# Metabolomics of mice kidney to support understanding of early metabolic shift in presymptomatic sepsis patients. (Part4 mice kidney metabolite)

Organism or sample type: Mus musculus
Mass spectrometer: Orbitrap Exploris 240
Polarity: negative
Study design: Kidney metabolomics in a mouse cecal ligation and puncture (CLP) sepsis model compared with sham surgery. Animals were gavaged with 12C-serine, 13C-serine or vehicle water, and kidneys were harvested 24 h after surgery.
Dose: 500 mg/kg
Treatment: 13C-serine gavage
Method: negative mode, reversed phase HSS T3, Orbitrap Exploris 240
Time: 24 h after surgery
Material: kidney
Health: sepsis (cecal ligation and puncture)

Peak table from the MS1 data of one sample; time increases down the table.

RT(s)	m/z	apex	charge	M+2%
5	96.960	2.1e5	-	-
9	195.811	9.8e4	-	-
10	205.840	5.6e5	1	109
10	163.847	2.8e5	-	-
10	161.850	2.3e5	-	-
10	209.834	1.9e5	-	-
10	197.808	1.5e5	-	-
10	129.867	1.4e5	-	-
10	213.873	9.2e4	-	-
10	123.878	8.8e4	-	-
12	148.879	9.7e4	-	-
12	238.875	9.7e4	-	-
12	187.874	1.7e5	-	-
12	219.863	1.6e5	-	-
12	189.871	1.3e5	-	-
13	91.912	1.2e5	-	-
13	133.907	1.2e5	-	-
15	656.715	2.8e5	1	15
15	116.929	2.3e5	-	-
15	143.935	1.5e5	-	-
16	154.947	1.6e5	-	-
16	197.940	1.1e5	-	-
17	348.859	2.4e5	-	-
17	465.787	2.3e5	1	-
17	494.790	1.6e5	1	40
17	463.794	1.2e5	1	-
17	274.859	1.1e5	-	-
17	188.933	9.5e4	-	-
17	231.932	6.5e5	-	-
17	187.942	6.1e5	-	-
17	511.793	2.5e5	1	9
17	144.943	1.5e5	-	-
17	102.934	1.2e5	-	-
17	362.875	9.5e4	-	-
18	336.859	6.4e5	1	16
18	98.907	3.2e5	-	-
18	136.910	2.3e5	-	-
18	308.864	1.8e5	-	-
18	349.868	1.2e5	-	-
18	196.941	1.1e5	-	-
18	482.790	9.3e4	-	-
18	453.786	9.0e4	-	-
19	180.900	3.1e5	-	-
19	344.866	2.8e5	1	23
19	307.856	2.3e5	-	-
19	326.830	2.2e5	1	35
19	126.881	1.3e5	-	-
19	182.897	1.1e5	-	-
19	100.905	1.0e5	-	-
20	136.863	4.3e5	-	-
20	170.941	3.0e5	-	-
20	461.794	1.4e5	1	-
20	416.797	9.9e4	1	40
20	155.874	6.1e5	-	-
20	157.872	4.2e5	-	-
20	232.764	1.2e5	-	-
22	159.869	1.3e5	-	-
24	334.838	1.1e5	-	-
26	89.024	3.3e5	-	-
35	315.864	9.4e4	-	-
36	112.986	6.1e5	-	-
37	89.024	3.3e5	-	-
39	89.024	3.4e5	-	-
42	112.986	6.4e5	-	-
44	197.902	6.0e5	-	-
44	68.996	3.5e5	-	-
44	163.847	2.3e5	-	-
45	207.837	5.4e5	1	30
45	187.874	2.0e5	-	-
45	100.934	1.5e5	-	-
45	123.878	1.1e5	-	-
45	148.879	9.5e4	-	-
46	129.867	1.7e5	-	-
46	189.871	1.4e5	-	-
46	223.902	1.3e5	-	-
46	238.875	1.2e5	-	-
46	143.884	1.1e5	-	-
47	205.840	5.3e5	-	-
47	89.024	3.7e5	-	-
47	129.936	3.2e5	-	-
47	116.929	2.6e5	-	-
47	219.863	1.9e5	-	-
47	173.926	1.3e5	-	-
47	144.923	1.3e5	1	-
47	213.873	1.1e5	-	-
47	85.947	1.0e5	-	-
47	293.885	1.0e5	-	-
47	119.908	9.5e4	-	-
49	161.850	2.1e5	-	-
53	227.894	7.1e5	-	-
54	123.902	1.7e5	-	-
55	183.848	8.7e4	-	-
55	134.865	6.0e5	-	-
55	155.874	5.1e5	-	-
55	162.839	3.1e5	1	31
55	160.842	2.9e5	-	-
55	136.910	2.5e5	-	-
55	136.863	2.4e5	-	-
55	126.881	2.2e5	-	-
55	199.899	2.0e5	-	-
55	170.871	1.9e5	-	-
55	233.931	1.5e5	-	-
55	172.868	1.3e5	-	-
55	128.878	1.2e5	-	-
55	334.838	1.2e5	-	-
55	257.914	1.0e5	-	-
55	187.861	1.0e5	-	-
55	326.830	9.8e4	1	-
55	138.907	8.7e4	-	-
56	68.996	4.4e5	-	-
56	153.913	1.8e5	-	-
57	197.808	1.0e5	-	-
59	221.842	1.1e5	-	-
60	256.955	1.5e5	-	-
61	402.917	5.4e5	1	27
61	131.984	3.7e5	1	-
61	386.939	2.9e5	-	-
61	163.941	2.7e5	-	-
61	179.936	1.9e5	-	-
61	129.936	1.8e5	-	-
61	178.949	1.8e5	-	-
61	275.906	1.4e5	-	-
61	434.867	1.2e5	-	-
61	307.907	1.2e5	-	-
62	304.909	4.4e5	1	24
62	304.871	3.7e5	1	55
62	302.874	3.0e5	1	-
62	312.903	2.9e5	1	60
62	418.893	2.1e5	1	27
62	516.897	1.5e5	1	40
62	320.886	1.4e5	-	-
62	387.940	1.4e5	-	-
62	289.949	1.4e5	1	29
62	154.933	1.4e5	-	-
62	532.874	1.3e5	1	50
62	316.898	1.3e5	-	-
62	325.881	1.2e5	-	-
62	388.937	1.1e5	1	-
62	274.879	1.1e5	-	-
62	102.989	1.1e5	-	-
62	110.943	1.1e5	-	-
62	340.946	1.0e5	1	35
62	244.964	9.5e4	-	-
62	276.876	9.4e4	-	-
62	268.913	9.3e4	-	-
62	284.908	9.3e4	-	-
62	327.877	9.1e4	-	-
62	136.872	2.4e5	1	24
62	134.875	2.0e5	-	-
62	294.880	1.6e5	-	-
62	180.862	1.0e5	-	-
62	144.904	1.0e5	-	-
62	303.913	9.2e4	-	-
63	170.833	2.8e5	-	-
63	172.830	1.8e5	-	-
63	168.836	1.8e5	-	-
64	226.966	2.7e5	-	-
64	625.186	2.7e5	-	-
64	161.093	2.0e5	-	-
64	259.022	2.0e5	-	-
65	344.853	2.9e5	-	-
65	394.890	1.2e5	-	-
65	258.916	1.1e5	-	-
65	84.991	1.0e5	-	-
66	198.918	5.6e5	-	-
66	155.874	5.4e5	-	-
66	232.902	4.4e5	-	-
66	176.936	3.4e5	-	-
66	157.872	3.0e5	-	-
66	194.946	2.5e5	-	-
66	98.974	1.4e5	-	-
66	258.038	2.8e5	-	-
66	276.972	2.6e5	-	-
66	232.130	1.7e5	-	-
67	260.999	5.5e5	-	-
67	156.925	4.7e5	-	-
67	161.994	4.5e5	-	-
67	132.946	4.1e5	-	-
68	243.966	5.8e5	-	-
68	183.963	5.8e5	-	-
68	197.940	4.2e5	-	-
68	191.995	3.7e5	-	-
68	136.863	3.5e5	-	-
68	120.013	3.5e5	-	-
68	216.135	3.2e5	-	-
68	161.850	3.2e5	-	-
68	209.834	2.9e5	-	-
68	163.847	2.5e5	-	-
68	125.873	2.2e5	-	-
68	161.046	2.0e5	-	-
68	201.071	1.7e5	-	-
68	242.027	1.5e5	-	-
68	203.087	1.3e5	-	-
68	107.045	1.3e5	-	-
68	199.937	1.2e5	-	-
68	203.074	8.9e4	-	-
68	257.982	4.2e5	-	-
68	115.004	4.0e5	-	-
68	260.125	2.2e5	-	-
68	114.020	1.6e5	-	-
